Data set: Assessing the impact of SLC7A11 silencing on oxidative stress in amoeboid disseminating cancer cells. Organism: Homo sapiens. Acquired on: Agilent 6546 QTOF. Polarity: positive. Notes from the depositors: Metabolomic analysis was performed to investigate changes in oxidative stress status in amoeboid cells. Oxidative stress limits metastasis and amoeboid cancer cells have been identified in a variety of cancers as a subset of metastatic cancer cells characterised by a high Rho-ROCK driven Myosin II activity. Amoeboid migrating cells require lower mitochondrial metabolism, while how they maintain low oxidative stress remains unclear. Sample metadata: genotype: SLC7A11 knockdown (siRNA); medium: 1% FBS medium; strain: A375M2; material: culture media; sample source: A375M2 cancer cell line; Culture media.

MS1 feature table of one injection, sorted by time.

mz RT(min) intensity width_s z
599.042 5.26 7.1e3 21 -
220.027 5.27 2.8e4 39 1
294.141 5.27 2.2e4 14 1
102.054 5.27 1.8e4 12 -
582.172 5.27 1.5e4 17 1
385.132 5.27 9.7e3 22 -
107.055 5.27 8.0e3 35 -
211.142 5.27 6.0e3 11 -
106.047 5.29 1.1e4 24 -
105.000 5.29 6.3e3 8 -
226.154 5.31 3.2e4 14 -
104.052 5.31 2.7e4 10 -
382.002 5.32 6.1e3 38 -
318.001 5.34 8.4e3 25 -
471.076 5.36 2.5e4 19 1
103.060 5.36 5.8e3 39 -
182.089 5.37 3.3e4 29 -
104.057 5.37 9.8e3 32 -
380.012 5.37 8.6e3 40 -
266.032 5.37 7.7e3 33 -
250.054 5.37 5.7e3 36 -
148.046 5.39 2.9e4 34 -
108.052 5.39 1.1e4 33 -
493.057 5.39 8.3e3 23 1
455.099 5.39 7.7e3 19 -
105.051 5.39 7.2e3 37 -
117.056 5.41 3.4e4 34 -
108.080 5.41 2.5e4 37 1
275.041 5.41 1.2e4 18 -
252.030 5.41 1.0e4 21 -
652.148 5.41 6.2e3 18 -
137.086 5.42 1.6e4 40 -
487.946 5.42 1.4e4 25 1
276.034 5.42 9.0e3 16 -
503.913 5.42 8.4e3 23 -
290.003 5.44 1.3e4 22 1
541.052 5.44 1.3e4 17 1
128.016 5.44 1.0e4 19 -
205.048 5.44 9.2e3 21 -
471.979 5.44 6.6e3 21 -
663.906 5.44 6.5e3 23 -
738.991 5.44 6.0e3 15 1
119.055 5.46 3.7e4 40 -
449.989 5.46 1.0e4 19 1
251.055 5.46 8.8e3 18 -
101.038 5.46 8.5e3 38 -
451.979 5.46 6.7e3 20 -
465.966 5.47 4.0e4 22 1
296.020 5.47 1.8e4 22 1
135.067 5.47 1.6e4 35 -
147.014 5.47 1.1e4 20 -
525.085 5.47 1.0e4 14 1
717.015 5.47 9.2e3 14 -
118.040 5.47 8.8e3 30 -
118.016 5.49 4.2e4 20 -
112.050 5.49 2.0e4 31 -
206.060 5.49 1.9e4 15 -
244.015 5.49 1.0e4 21 -
433.129 5.49 1.0e4 17 1
159.042 5.49 8.2e3 14 -
493.963 5.49 6.0e3 26 -
563.033 5.49 5.9e3 16 -
641.928 5.51 1.1e4 21 -
290.012 5.51 8.0e3 18 -
254.061 5.52 8.1e3 18 -
102.016 5.52 6.4e3 18 -
258.107 5.52 6.1e3 32 -
158.080 5.52 5.6e3 20 -
101.024 5.54 6.7e3 20 -
396.993 5.61 7.3e3 39 -
385.134 5.61 6.7e3 24 -
336.037 5.61 6.6e3 20 -
363.153 5.62 1.3e4 34 1
288.201 5.62 7.8e3 15 -
204.071 5.67 7.2e3 22 -
396.895 5.67 6.7e3 24 -
170.099 5.67 5.7e3 25 -
237.083 5.71 1.0e4 26 -
571.952 5.71 7.8e3 45 -
196.916 5.74 8.4e3 16 -
230.889 5.76 8.2e3 33 -
218.888 5.79 9.2e3 26 -
374.914 5.81 7.1e3 43 -
203.051 5.82 1.2e4 25 -
236.899 5.84 3.0e4 32 -
428.827 5.84 2.1e4 30 -
117.930 5.84 9.1e3 37 -
450.808 5.84 6.4e3 26 -
198.939 5.86 2.0e4 48 -
328.098 5.86 1.6e4 28 -
298.869 5.86 9.9e3 30 -
258.880 5.86 7.0e3 24 -
116.940 5.87 2.2e4 33 -
252.142 5.87 9.9e3 39 -
252.864 5.87 6.1e3 39 -
246.933 5.89 8.4e3 44 -
456.825 5.91 8.4e3 21 -
374.917 5.91 5.8e3 9 -
102.925 5.92 2.2e4 46 -
180.929 5.92 1.5e4 48 1
604.789 5.92 7.1e3 27 -
588.822 5.94 8.3e3 66 -
368.874 5.94 5.8e3 29 -
376.892 5.96 7.4e3 52 -
223.067 6.01 2.1e4 13 1
566.842 6.02 1.0e4 57 -
113.070 6.04 2.8e4 11 -
444.890 6.04 1.5e4 17 -
414.995 6.04 9.2e3 14 -
372.869 6.04 7.9e3 48 -
126.936 6.06 1.2e4 28 -
107.962 6.06 9.1e3 11 -
620.852 6.06 7.2e3 17 -
201.086 6.07 3.3e4 9 1
140.949 6.07 9.9e3 40 -
450.906 6.07 7.8e3 18 -
626.868 6.07 7.6e3 16 -
111.007 6.09 2.7e4 9 1
390.965 6.09 1.9e4 10 1
318.962 6.09 1.0e4 7 -
922.004 6.09 8.9e3 73 1
186.990 6.09 6.2e3 12 -
636.915 6.09 6.1e3 10 -
428.924 6.11 3.1e4 13 1
102.036 6.11 2.0e4 34 -
139.002 6.11 2.0e4 10 -
407.029 6.11 1.6e4 9 1
444.988 6.11 1.5e4 8 1
598.968 6.11 1.5e4 8 1
230.980 6.11 1.4e4 13 -
615.031 6.11 1.4e4 6 1
124.990 6.11 1.4e4 13 -
126.969 6.11 1.0e4 12 -
140.985 6.11 8.3e3 9 -
642.931 6.11 7.6e3 11 -
451.004 6.11 7.0e3 9 -
312.081 6.11 7.0e3 10 -
129.017 6.11 5.9e3 10 -
258.978 6.11 5.7e3 14 -
236.997 6.12 3.2e4 10 1
208.066 6.12 2.4e4 37 1
620.948 6.12 1.2e4 9 -
604.886 6.12 1.0e4 13 -
434.941 6.12 9.9e3 13 -
168.980 6.12 5.8e3 12 -
374.903 6.14 1.3e4 57 1
182.044 6.14 9.8e3 43 -
412.955 6.14 9.0e3 10 -
582.906 6.16 1.3e4 12 -
456.922 6.16 6.1e3 18 -
105.058 6.17 7.1e3 33 -
226.127 6.19 1.4e4 21 -
502.095 6.19 5.6e3 13 -
298.868 6.22 6.1e3 13 -
434.843 6.24 1.3e4 35 -
214.927 6.27 1.1e4 17 -
138.969 6.29 7.4e3 14 -
332.943 6.31 1.6e4 14 -
370.890 6.31 9.1e3 12 -
260.195 6.32 2.0e4 22 -
110.975 6.32 1.9e4 19 -
202.923 6.32 1.5e4 61 -
354.924 6.32 8.5e3 13 -
156.980 6.34 1.3e4 15 -
374.915 6.34 6.2e3 16 -
129.101 6.37 1.8e4 40 -
157.068 6.37 1.0e4 48 -
523.980 6.37 7.0e3 13 1
286.021 6.39 1.3e4 10 -
519.921 6.39 1.1e4 14 -
653.021 6.39 5.8e3 14 -
167.996 6.41 2.7e4 12 1
121.991 6.41 2.2e4 12 -
327.981 6.41 1.2e4 12 1
198.023 6.41 1.1e4 13 1
541.902 6.41 8.7e3 14 -
349.964 6.41 6.7e3 12 -
415.064 6.41 6.4e3 8 -
270.044 6.41 6.0e3 10 -
170.028 6.41 5.7e3 9 -
140.001 6.42 2.9e4 11 -
381.906 6.42 1.6e4 11 -
124.024 6.42 9.0e3 10 -
102.054 6.42 7.7e3 18 -
457.023 6.42 7.4e3 9 -
510.948 6.42 6.7e3 9 -
686.909 6.42 6.5e3 10 -
470.057 6.42 6.5e3 10 -
297.037 6.44 3.3e4 8 1
473.000 6.44 3.2e4 9 1
365.940 6.44 1.8e4 15 1
494.982 6.44 1.7e4 9 1
555.121 6.44 1.1e4 6 -
327.066 6.44 9.6e3 9 1
410.102 6.44 9.5e3 8 1
325.036 6.44 9.0e3 10 1
516.964 6.44 7.1e3 10 -
479.005 6.44 6.4e3 8 -
174.013 6.46 3.7e4 9 1
426.079 6.46 2.6e4 8 1
